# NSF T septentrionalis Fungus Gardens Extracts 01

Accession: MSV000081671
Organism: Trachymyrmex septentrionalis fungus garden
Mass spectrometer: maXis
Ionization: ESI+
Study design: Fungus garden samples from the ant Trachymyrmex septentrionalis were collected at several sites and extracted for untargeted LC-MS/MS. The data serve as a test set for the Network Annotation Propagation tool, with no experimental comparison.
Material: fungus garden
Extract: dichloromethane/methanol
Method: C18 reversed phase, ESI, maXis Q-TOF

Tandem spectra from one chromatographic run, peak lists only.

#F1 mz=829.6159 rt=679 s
```text
  829.6116;100
  827.6259;13
  798.6229;7
  781.8428;7
  442.2313;6
  365.2327;9
  310.1657;6
  309.2696;7
  308.2707;8
  307.2559;16
  267.2585;6
  258.0141;8
  223.0599;7
  193.0945;6
```

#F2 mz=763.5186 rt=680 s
```text
  761.7137;16
  759.6171;13
  759.5774;28
  664.3156;15
  637.3349;22
  611.8993;14
  496.2523;17
  440.3685;25
  439.3677;100
  427.3650;54
  425.3490;20
  413.3547;46
  291.1823;14
  265.1600;15
```

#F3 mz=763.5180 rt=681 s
```text
  761.5821;22
  664.3259;40
  637.3390;27
  607.3898;20
  552.3333;19
  495.2625;22
  441.3987;18
  441.3715;25
  440.3694;28
  439.3648;100
  427.3608;72
  426.3454;21
  425.3497;59
  413.3438;24
```

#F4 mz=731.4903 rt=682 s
```text
  728.5757;16
  727.5648;17
  689.4515;12
  688.4667;18
  687.4460;100
  686.4420;95
  647.4159;14
  608.3903;27
  607.3943;27
  593.3807;15
  551.3331;36
  495.2691;35
  267.1276;14
  195.0058;17
```

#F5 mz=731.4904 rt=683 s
```text
  728.7762;12
  728.5524;19
  688.4393;24
  687.4407;100
  686.4428;37
  663.4451;13
  649.1157;13
  607.3951;32
  552.3523;13
  551.3322;45
  495.2740;21
  446.3340;15
  413.3449;23
  217.1178;12
```

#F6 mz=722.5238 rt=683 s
```text
  720.4302;22
  719.4161;20
  703.4409;4
  686.4376;7
  685.4393;100
  664.4537;7
  663.4531;10
  608.3940;16
  607.3886;40
  553.3432;6
  552.3315;23
  551.3274;66
  496.2634;12
  495.2649;35
```

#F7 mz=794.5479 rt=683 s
```text
  778.6122;6
  665.4660;7
  664.4576;28
  663.4557;50
  609.4009;14
  608.3925;30
  607.3940;90
  552.3293;17
  551.3280;100
  496.2666;9
  495.2700;39
  297.3104;6
  284.2751;6
  239.1375;7
```

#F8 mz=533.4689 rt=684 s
```text
  530.8343;7
  474.4723;12
  310.3067;11
  300.2938;9
  299.3057;15
  295.2961;7
  294.2748;26
  282.2798;100
  281.2927;30
  280.2651;7
  268.2704;8
  254.2450;11
  226.1620;7
  221.1978;8
```

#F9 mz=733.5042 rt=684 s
```text
  733.5009;100
  731.5897;16
  730.6441;4
  714.5795;4
  702.5823;4
  607.3900;14
  552.3419;4
  551.3292;5
  495.2571;4
  427.3625;4
  414.3445;4
  413.3481;29
  402.3031;3
  309.2803;5
```

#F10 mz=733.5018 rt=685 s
```text
  733.5007;100
  731.6504;4
  731.5878;15
  731.4917;4
  730.7387;4
  607.3865;5
  544.4154;3
  495.2620;5
  425.3486;3
  414.3465;3
  413.3459;25
  411.3396;2
  357.1079;3
  349.3199;3
```

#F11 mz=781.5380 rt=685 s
```text
  781.5322;13
  778.6092;4
  751.5126;17
  750.5109;54
  749.5093;100
  721.5198;5
  663.4562;7
  607.3890;10
  551.3296;7
  497.2762;5
  495.2724;6
  307.2620;18
  217.0069;4
  209.0843;4
```

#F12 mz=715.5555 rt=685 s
```text
  715.5594;100
  713.5752;7
  713.5281;9
  712.6564;10
  712.5418;16
  711.5470;9
  698.5416;7
  698.4396;11
  697.4308;31
  601.4745;16
  593.3732;11
  589.4821;8
  467.2289;9
  283.2694;7
```

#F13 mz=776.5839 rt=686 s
```text
  774.6438;14
  773.5439;9
  749.5065;18
  551.3328;7
  534.9658;6
  441.3727;7
  440.3685;45
  439.3624;100
  425.3533;12
  355.0675;7
  307.2615;9
  303.1194;8
  215.1750;6
  209.0798;8
```

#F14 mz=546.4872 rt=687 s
```text
  546.4883;100
  544.5170;10
  543.4595;4
  543.3588;3
  507.4314;6
  504.5234;4
  503.4895;4
  356.9526;7
  294.1666;5
  286.2785;7
  282.2754;4
  222.1846;4
  197.1321;5
  167.9939;5
```

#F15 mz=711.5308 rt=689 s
```text
  711.5374;100
  709.5947;35
  709.5139;52
  708.5975;17
  698.5336;17
  697.4355;21
  652.5841;16
  601.4811;48
  593.3824;18
  297.2816;17
  283.2594;36
  261.1115;20
  187.1474;21
  183.0669;66
```

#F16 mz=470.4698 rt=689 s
```text
  470.4690;100
  468.4557;3
  425.2794;3
  424.2842;3
  409.2136;3
  395.2562;3
  388.3516;3
  379.3069;5
  288.2652;4
```

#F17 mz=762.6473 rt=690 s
```text
  762.6456;11
  760.5787;14
  759.5795;24
  725.5445;18
  506.3682;8
  453.3769;18
  441.3748;11
  440.3669;33
  439.3645;100
  427.3561;20
  425.3464;73
  414.3506;16
  413.3538;9
  283.2667;15
```

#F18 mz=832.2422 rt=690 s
```text
  830.6252;21
  829.6335;20
  429.0864;22
  416.0388;12
  415.0399;31
  360.0327;18
  359.0283;40
  357.0663;22
  356.0713;33
  355.0699;100
  299.0611;56
  281.0494;16
  239.0955;31
  221.0897;15
```

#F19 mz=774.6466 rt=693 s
```text
  774.6487;12
  771.6722;4
  771.6080;4
  770.5200;4
  738.5293;4
  728.5563;4
  576.4686;3
  550.2552;4
  440.3672;24
  439.3646;100
  434.3513;3
  427.3452;3
  425.3492;5
  317.1572;4
```

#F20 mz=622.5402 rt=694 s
```text
  620.5992;19
  620.4568;9
  619.5084;17
  387.3184;23
  371.3212;16
  370.3032;11
  369.3098;84
  352.2873;36
  351.2993;100
  333.2889;29
  309.2912;16
  283.2572;12
  237.2193;11
  219.2116;11
```

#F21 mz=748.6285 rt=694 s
```text
  746.6104;6
  746.5497;9
  745.5844;7
  712.5309;9
  711.5198;29
  439.3654;24
  426.3488;9
  425.3541;27
  414.3489;20
  413.3461;100
  411.3423;12
  400.9891;6
  283.2626;6
  251.0864;7
```

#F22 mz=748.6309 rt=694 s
```text
  748.6290;23
  746.6553;9
  746.5997;5
  746.5379;7
  745.6108;6
  745.5297;11
  712.5251;5
  711.5255;20
  439.3668;22
  426.3575;16
  425.3483;61
  414.3516;31
  413.3482;100
  411.3300;12
```

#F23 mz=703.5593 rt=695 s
```text
  703.5543;100
  701.5647;30
  700.5900;21
  684.5251;18
  657.4453;17
  589.4805;51
  561.4910;24
  473.3300;16
  425.3433;16
  355.0627;32
  344.3292;17
  315.2087;16
  302.2902;23
  301.1744;16
```

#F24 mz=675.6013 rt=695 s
```text
  673.6117;11
  673.5493;46
  673.4297;9
  672.5580;14
  672.5074;7
  641.4628;7
  616.4898;8
  615.4921;7
  535.4780;10
  377.3122;12
  336.2907;9
  323.3105;15
  322.3104;100
  283.2617;8
```

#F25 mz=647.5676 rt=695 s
```text
  645.5505;82
  644.5388;100
  643.5467;14
  533.4549;20
  453.2466;14
  388.3121;15
  387.3210;30
  374.2858;27
  373.2813;16
  369.3120;36
  365.3136;34
  352.2813;36
  351.2980;49
  333.2918;17
```

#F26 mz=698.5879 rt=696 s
```text
  698.5860;77
  696.6346;17
  695.5834;33
  694.5882;8
  693.6025;9
  669.5533;9
  659.5767;14
  430.3353;9
  426.3922;11
  413.3159;17
  412.3020;8
  377.2863;38
  376.2825;100
  375.2933;17
```

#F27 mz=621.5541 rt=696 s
```text
  619.5514;38
  619.5001;24
  619.3660;27
  618.5917;20
  618.4995;26
  387.3288;20
  371.3266;42
  369.3152;100
  352.2908;57
  351.2982;91
  333.2962;44
  284.2673;24
  283.2722;41
  237.2191;26
```

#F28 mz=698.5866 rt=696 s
```text
  698.5920;58
  696.6062;13
  695.6245;11
  695.5879;13
  535.4796;9
  430.3317;7
  412.3245;13
  411.3239;7
  396.2996;8
  377.2785;19
  376.2817;100
  349.2447;6
  247.2440;6
  243.1153;11
```

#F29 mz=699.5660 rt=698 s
```text
  699.5629;100
  697.5842;38
  696.5775;9
  685.5507;8
  589.4794;7
  439.3280;6
  418.3197;7
  417.3142;7
  408.3112;5
  377.2837;14
  376.2813;28
  375.3033;6
  356.0651;9
  181.0545;6
```

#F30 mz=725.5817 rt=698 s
```text
  725.5871;100
  723.5969;8
  723.5232;16
  722.5566;7
  711.4457;5
  685.5443;6
  583.4680;5
  562.2508;6
  457.2746;6
  335.1973;6
  283.2620;11
  235.1071;7
  205.0085;5
  173.1373;6
```

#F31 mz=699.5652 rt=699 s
```text
  699.5639;100
  697.5926;30
  696.5969;5
  561.4904;9
  535.4777;4
  435.2842;4
  417.3137;5
  403.2818;4
  401.2919;4
  377.2834;7
  376.2842;13
  355.0703;5
  353.2617;4
  185.1338;3
```

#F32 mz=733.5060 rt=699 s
```text
  733.5048;100
  731.6507;8
  731.5858;8
  730.5656;12
  729.5747;13
  722.3907;7
  663.5626;6
  427.3630;11
  425.3643;8
  414.3529;13
  413.3501;70
  320.2407;7
  271.2448;7
  247.2202;6
```

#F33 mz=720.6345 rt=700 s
```text
  718.5520;17
  717.5832;20
  685.5199;16
  603.4913;6
  404.3105;6
  400.3532;6
  396.2076;6
  325.3088;9
  297.2684;6
  285.2647;8
  284.2666;40
  283.2642;100
  249.1536;7
  198.0479;6
```

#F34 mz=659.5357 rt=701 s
```text
  659.5306;100
  657.5860;37
  657.4989;19
  656.6133;21
  656.4941;23
  591.4806;19
  590.4806;22
  589.4819;39
  505.3334;19
  404.3202;34
  379.3042;23
  378.2927;32
  364.2808;19
  283.2620;20
```

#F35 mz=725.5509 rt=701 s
```text
  723.6613;31
  551.3193;27
  397.3304;26
  283.2661;22
  268.0897;26
  267.1715;23
  263.1322;28
  255.2204;35
  235.1025;23
  222.0977;23
  216.1926;23
  206.0833;30
  198.0847;24
  197.0796;100
```

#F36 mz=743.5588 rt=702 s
```text
  741.5739;50
  741.5045;29
  711.5259;100
  315.1551;47
  261.1088;32
  247.1020;34
  235.0991;36
  221.0820;62
  217.0865;28
  203.0683;95
  197.0823;91
  189.1679;26
  183.0643;67
  173.1304;25
```

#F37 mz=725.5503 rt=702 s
```text
  723.6055;22
  693.5215;20
  685.4980;23
  676.5115;33
  347.2021;22
  323.1992;23
  313.1609;21
  311.2819;29
  307.1651;21
  263.1290;25
  261.1049;23
  235.0959;65
  198.0843;36
  197.0798;100
```

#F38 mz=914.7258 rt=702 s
```text
  911.6006;5
  911.5492;6
  845.5239;4
  765.5370;4
  703.5457;4
  632.2543;10
  631.2527;4
  390.2291;5
  310.2784;7
  309.2790;100
  308.2660;17
  307.2614;65
  306.2247;4
  301.0575;3
```

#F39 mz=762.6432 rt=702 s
```text
  762.6448;16
  735.5405;14
  734.5304;20
  733.5132;66
  705.5162;15
  691.5037;27
  650.4556;13
  453.3781;14
  440.3626;23
  439.3651;100
  427.3585;28
  426.3524;15
  425.3489;51
  413.3471;28
```

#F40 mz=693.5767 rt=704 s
```text
  693.5772;55
  691.5460;21
  690.5489;54
  576.4695;9
  429.3333;55
  412.3196;35
  411.3217;100
  397.3438;21
  395.2944;11
  394.2957;26
  393.3095;26
  376.2917;15
  375.2973;47
  365.3175;12
```

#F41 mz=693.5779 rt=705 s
```text
  693.5822;62
  691.5548;12
  690.5479;59
  676.5623;9
  430.3358;15
  429.3322;49
  412.3193;23
  411.3215;100
  397.3411;22
  394.2979;31
  393.3110;27
  376.2895;15
  375.3003;32
  365.3163;11
```

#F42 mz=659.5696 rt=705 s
```text
  659.5710;100
  657.6169;4
  657.5699;3
  656.5899;4
  404.3175;2
  399.3287;3
  385.3425;3
  381.3152;3
  379.3016;27
  378.2976;67
  350.2659;6
  325.3093;2
  263.2430;2
  191.1007;3
```

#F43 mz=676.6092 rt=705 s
```text
  674.5527;21
  673.5486;20
  657.5473;7
  559.4650;6
  535.4751;6
  495.2915;7
  413.3351;6
  411.3646;5
  395.3305;10
  379.3258;6
  377.3136;5
  311.2954;7
  284.2721;17
  283.2622;100
```

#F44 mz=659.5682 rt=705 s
```text
  659.5663;97
  657.6247;4
  657.5817;7
  642.5098;6
  589.4951;4
  545.4520;8
  404.3209;6
  401.3039;4
  379.3014;14
  378.2959;100
  364.2832;5
  308.2954;6
  270.2578;4
  173.0986;7
```

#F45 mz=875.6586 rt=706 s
```text
  875.6578;100
  873.5815;1
  871.5823;3
  430.2874;1
  346.3165;2
  322.1069;2
  312.2867;2
  310.2838;5
  309.2751;5
  308.2659;3
  307.2640;5
  263.1270;1
  217.1019;2
  167.9986;1
```

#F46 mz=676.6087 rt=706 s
```text
  674.5488;18
  673.5479;26
  616.5122;5
  563.4703;7
  559.4697;10
  535.4748;6
  395.3244;8
  385.3053;6
  377.3142;5
  359.3095;6
  309.1946;5
  284.2664;18
  283.2630;100
  263.2352;6
```

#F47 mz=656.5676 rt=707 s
```text
  654.4826;15
  653.5750;13
  403.3164;22
  399.3201;21
  385.3009;56
  378.2982;100
  371.2906;12
  368.2789;13
  367.2932;23
  364.2852;11
  353.3016;21
  352.3036;12
  339.2882;14
  334.3136;12
```

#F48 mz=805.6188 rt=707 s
```text
  805.6213;100
  803.2375;5
  788.5095;10
  788.4648;11
  787.4835;26
  709.4371;7
  684.4230;13
  683.4197;40
  633.4817;4
  584.3077;4
  583.3129;5
  557.2715;9
  465.3740;4
  283.2589;6
```

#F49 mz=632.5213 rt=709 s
```text
  632.5220;100
  630.5974;7
  630.4722;10
  629.5977;6
  629.4657;10
  616.5579;4
  519.4437;4
  490.3098;5
  489.3048;11
  376.2832;4
  364.2817;10
  306.2828;4
  297.2720;7
  283.2634;48
```

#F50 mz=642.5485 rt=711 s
```text
  642.5499;16
  640.5634;20
  639.5477;31
  404.3231;19
  403.3171;58
  386.3063;27
  385.3071;100
  371.3242;16
  368.2853;22
  367.2926;31
  350.2774;26
  349.2850;42
  339.2989;16
  235.2037;22
```

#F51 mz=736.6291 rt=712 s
```text
  736.6298;16
  734.6047;15
  734.5048;17
  733.6260;8
  733.5017;49
  700.5453;7
  603.4929;7
  597.4818;7
  431.2116;7
  428.3837;10
  427.3671;13
  414.3529;20
  413.3480;100
  283.2586;9
```

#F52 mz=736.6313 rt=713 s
```text
  736.6287;15
  734.6013;6
  734.4922;24
  733.4963;30
  695.4714;5
  427.3639;10
  414.3559;12
  413.3477;100
  384.2768;5
  354.2946;8
  327.2201;5
  283.2636;17
  257.2326;7
  229.1930;5
```

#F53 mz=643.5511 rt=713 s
```text
  643.5449;19
  641.5473;79
  624.5203;15
  403.3155;98
  386.3063;44
  385.3044;100
  371.3298;25
  371.2852;17
  369.2802;32
  368.2941;19
  367.2900;26
  349.2834;75
  339.2950;16
  331.2779;18
```

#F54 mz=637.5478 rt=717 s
```text
  569.1248;34
  403.3104;28
  387.3224;30
  385.3049;38
  383.3228;24
  369.3141;54
  368.2801;24
  355.2913;47
  351.2999;39
  339.3061;27
  338.2687;28
  337.2871;100
  333.2891;28
  319.2737;23
```

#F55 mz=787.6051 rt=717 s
```text
  787.6049;100
  785.5571;13
  784.6701;3
  767.6010;3
  724.5690;2
  685.4110;3
  618.4495;2
  599.4039;3
  454.3915;2
  453.3775;5
  439.3648;5
  409.2851;2
  313.2910;3
  273.1856;3
```

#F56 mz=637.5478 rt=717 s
```text
  635.6218;36
  634.6238;48
  385.3091;48
  383.3346;53
  369.3178;53
  355.2993;100
  352.2847;68
  351.3048;93
  349.2823;56
  338.2722;44
  337.2905;51
  319.2784;31
  299.3477;34
  223.2051;61
```

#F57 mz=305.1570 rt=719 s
```text
  305.1567;100
  302.2493;6
  287.1187;10
  249.1929;8
  246.9037;5
  213.2446;12
  201.1711;12
```

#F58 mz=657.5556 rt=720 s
```text
  657.5539;100
  655.5568;17
  403.3199;13
  399.3184;5
  385.3129;19
  373.2821;19
  368.2859;9
  367.2983;6
  351.2689;7
  350.2715;8
  349.2923;10
  339.3055;7
  332.2639;5
  309.2754;5
```

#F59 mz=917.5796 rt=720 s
```text
  917.5773;56
  885.5559;7
  830.5633;17
  642.2934;5
  641.2866;6
  640.4199;5
  640.2872;17
  639.2813;74
  607.2745;6
  553.2794;15
  552.2667;66
  551.2665;100
  547.2325;5
  503.6638;5
```

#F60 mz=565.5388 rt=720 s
```text
  563.5522;3
  563.3855;2
  562.4962;3
  543.9572;3
  327.3098;5
  326.3043;12
  310.3134;4
  309.2974;23
  308.2938;100
  295.2689;4
  284.2950;3
  282.2857;5
  209.1202;3
  183.1581;3
```

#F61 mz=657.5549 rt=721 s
```text
  657.5519;100
  655.5645;15
  417.3377;4
  403.3113;8
  399.3181;9
  386.3018;6
  385.3084;15
  378.2962;4
  373.2807;10
  368.2843;9
  367.2953;5
  350.2874;6
  350.2614;10
  349.2807;11
```

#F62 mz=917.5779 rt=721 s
```text
  917.5754;66
  885.5455;8
  831.5683;6
  830.5647;17
  641.2867;11
  640.2787;32
  639.2817;73
  638.2710;7
  608.2510;9
  607.2681;9
  554.2746;7
  553.2705;11
  552.2697;76
  551.2670;100
```

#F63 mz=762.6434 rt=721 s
```text
  762.6349;28
  760.6121;14
  728.5654;9
  727.5398;14
  454.3834;9
  453.3820;22
  440.3680;37
  439.3603;100
  428.3600;11
  427.3651;28
  426.3457;14
  425.3515;69
  413.3470;32
  387.2423;10
```

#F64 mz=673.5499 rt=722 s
```text
  673.5490;100
  671.6151;10
  671.5867;9
  671.5311;8
  670.5765;14
  655.5317;8
  604.4944;11
  603.4980;24
  560.4709;12
  559.4765;17
  535.4715;30
  395.3215;8
  377.3206;18
  376.2813;9
```

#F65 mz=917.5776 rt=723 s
```text
  917.5784;47
  885.5508;6
  831.5646;9
  830.5674;13
  641.2888;6
  640.2811;25
  639.2808;53
  638.2768;10
  608.2567;4
  607.2535;6
  579.2548;3
  553.2723;12
  552.2675;54
  551.2653;100
```

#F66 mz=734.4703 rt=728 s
```text
  734.4720;100
  731.6260;7
  695.4503;12
  691.4570;8
  669.5177;9
  597.4863;28
  575.5027;20
  523.4801;6
  479.2316;6
  478.2315;12
  414.3511;22
  413.3506;78
  413.1993;9
  397.3152;6
```

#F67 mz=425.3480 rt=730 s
```text
  425.3478;100
  423.4590;18
  408.3147;10
  369.3165;10
  368.3091;13
  367.3145;15
  366.2977;57
  336.2327;9
  251.0842;13
  246.0498;15
  221.9343;11
  215.8943;10
  202.1346;11
  184.1675;9
```

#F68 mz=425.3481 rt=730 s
```text
  425.3479;100
  408.3141;30
  367.3095;14
  366.3015;60
  365.3111;26
  341.1437;11
  298.9955;12
  297.0784;10
  240.1400;13
  233.9755;10
  215.8892;10
  206.1317;14
  186.0428;10
  169.0965;10
```

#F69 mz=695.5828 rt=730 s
```text
  695.5832;19
  693.5795;77
  675.5680;17
  557.4551;17
  551.4940;44
  429.3311;44
  412.3198;35
  411.3213;100
  397.3403;25
  394.2939;27
  393.3065;31
  376.2915;16
  375.3006;35
  365.3155;24
```

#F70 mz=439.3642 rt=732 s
```text
  439.3658;100
  423.3473;15
  422.3328;21
  381.3114;23
  380.3116;49
  379.3325;15
  376.3375;21
  345.7920;16
  330.8185;15
  300.0971;19
  265.2632;23
  255.9429;15
  254.0286;17
  212.9314;18
```

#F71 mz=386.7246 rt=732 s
```text
  354.2064;56
  299.2624;72
  288.0953;57
  282.2871;57
  273.9839;55
  271.9848;83
  256.2621;54
  239.2329;57
  216.0440;59
  215.9575;100
  198.9482;79
  192.9328;64
  175.1214;63
  172.9190;56
```

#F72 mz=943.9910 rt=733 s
```text
  943.9969;47
  920.0330;19
  896.6797;19
  684.6380;21
  683.6243;23
  682.6352;100
  677.3820;23
  665.6297;28
  606.1710;21
  582.7543;27
  337.2745;21
  323.9059;18
  300.2934;25
  279.1046;19
```

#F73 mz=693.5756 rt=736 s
```text
  693.5752;45
  676.5751;13
  551.5002;21
  550.4892;91
  549.4876;100
  547.7772;13
  430.3344;13
  429.3326;21
  411.3204;46
  397.3391;14
  394.2997;15
  393.3163;22
  375.2943;15
  237.2170;19
```

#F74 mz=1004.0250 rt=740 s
```text
  944.9772;37
  943.9902;100
  937.3579;26
  878.9974;18
  837.5908;18
  797.2925;17
  790.8116;22
  772.2663;32
  758.9033;27
  382.1540;18
  365.1270;22
  308.9346;24
  306.7603;18
  214.9127;18
```

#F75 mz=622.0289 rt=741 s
```text
  622.0226;100
  539.9962;15
  482.3824;11
  478.0046;14
  473.2477;12
  466.8758;14
  440.9499;13
  424.7227;16
  413.7317;13
  398.6912;12
  392.9219;11
  375.8167;13
  373.6615;11
  300.9526;12
```

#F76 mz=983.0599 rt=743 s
```text
  923.0137;48
  922.0241;100
  868.5270;12
  833.5117;12
  801.6295;14
  790.9947;11
  764.5956;11
  747.1541;14
  746.2957;20
  735.3863;15
  371.1704;14
  364.8707;14
  341.1581;15
  280.9424;15
```

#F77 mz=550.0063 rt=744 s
```text
  470.9878;63
  469.4748;100
  460.1471;49
  442.4791;61
  439.3219;63
  431.9522;54
  421.4993;62
  413.2917;64
  391.3084;51
  381.8070;62
  376.0057;70
  364.9198;63
  301.0061;52
  291.2002;62
```

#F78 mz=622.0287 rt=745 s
```text
  622.0325;100
  601.1537;11
  599.6999;10
  597.7185;16
  558.0137;10
  540.0007;26
  504.9335;13
  477.9884;13
  475.2177;10
  394.7640;13
  390.3319;9
  367.8093;10
  358.2722;11
  233.9763;9
```

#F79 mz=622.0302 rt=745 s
```text
  622.0289;100
  600.3967;7
  540.0070;27
  505.2431;7
  501.4203;7
  477.9818;8
  474.7591;9
  473.3314;10
  446.9449;8
  426.4579;7
  422.0084;7
  420.3918;7
  420.0997;7
  404.7713;8
```

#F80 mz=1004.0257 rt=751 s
```text
  961.9931;12
  945.0026;15
  943.9923;100
  922.0204;19
  805.4440;11
  747.7210;11
  724.5742;9
  677.9526;11
  638.6344;16
  624.9744;10
  606.8515;18
  455.3383;9
  445.1356;11
  438.4083;16
```

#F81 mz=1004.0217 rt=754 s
```text
  944.9843;56
  943.9903;100
  891.9870;9
  842.5363;8
  830.7755;9
  793.1467;13
  709.7826;12
  682.7257;11
  675.5628;11
  673.3473;12
  654.6749;7
  635.7767;14
  634.8078;9
  461.2906;8
```

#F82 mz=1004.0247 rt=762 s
```text
  944.9993;12
  943.9918;100
  789.9909;11
  738.0226;10
  735.4365;12
  712.9951;12
  704.7595;11
  702.5980;10
  694.8368;12
  652.0375;13
  638.9000;10
  579.9671;10
  486.0641;11
  421.9410;14
```

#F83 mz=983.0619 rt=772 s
```text
  923.0123;49
  922.0026;100
  809.7844;10
  783.8113;10
  751.7239;9
  746.4921;9
  683.9352;9
  651.6549;11
  618.7112;9
  577.8575;9
  373.9625;9
  325.1169;9
  273.8897;9
  194.0811;12
```

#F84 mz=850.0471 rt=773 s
```text
  809.0173;25
  807.9981;100
  695.9990;7
  667.9650;6
  634.1655;7
  594.2508;7
  592.7177;6
  587.2830;11
  567.8902;8
  556.8524;8
  521.0683;8
  509.1815;7
  414.8307;7
  200.0297;12
```

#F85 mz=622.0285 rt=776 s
```text
  622.0259;100
  559.0191;5
  540.0005;9
  499.9009;8
  483.7944;5
  481.9068;6
  477.9908;14
  476.0088;7
  400.8975;12
  400.8151;7
  386.1376;8
  334.9150;8
  329.9615;5
  306.9740;7
```

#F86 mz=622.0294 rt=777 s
```text
  622.0277;100
  558.0347;9
  539.9991;13
  491.0868;10
  456.0031;17
  441.9914;8
  433.4404;9
  430.9118;10
  373.9680;8
  365.2798;8
  357.9179;8
  334.0430;10
  310.9875;11
  215.0505;8
```

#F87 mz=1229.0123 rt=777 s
```text
  1229.0073;100
  1130.4918;8
  1016.5146;11
  1005.2508;14
  1003.6588;7
  996.7494;8
  946.0004;8
  944.9782;7
  943.9707;18
  923.0059;12
  908.0243;7
  880.8371;8
  682.8542;9
  618.7852;13
```

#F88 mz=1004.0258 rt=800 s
```text
  946.0480;11
  944.9838;22
  943.9965;100
  922.0452;21
  920.8919;13
  865.9335;13
  786.7317;11
  674.7618;10
  668.6479;14
  640.7731;10
  589.8566;15
  563.8295;15
  520.9324;10
  324.9266;18
```

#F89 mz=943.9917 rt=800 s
```text
  943.9911;100
  766.7633;6
  686.0485;4
  673.8991;6
  671.8222;5
  658.6100;6
  649.8493;3
  642.7524;4
  613.8282;4
  545.0270;4
  394.3494;4
  394.0616;4
  353.9094;4
  329.9630;4
```

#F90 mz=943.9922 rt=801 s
```text
  943.9822;100
  865.7990;7
  767.5662;6
  766.5883;7
  761.9603;6
  710.1096;6
  630.0355;7
  604.7695;11
  563.2546;7
  551.7747;6
  539.9849;8
  487.8206;11
  351.2497;6
  337.1124;12
```

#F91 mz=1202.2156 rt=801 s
```text
  1174.9574;9
  984.0015;10
  945.0367;11
  944.9819;39
  944.1288;13
  943.9894;100
  890.6837;13
  887.6338;11
  790.9850;10
  732.1511;10
  282.2103;16
  281.2592;11
  281.2079;27
  276.0820;17
```
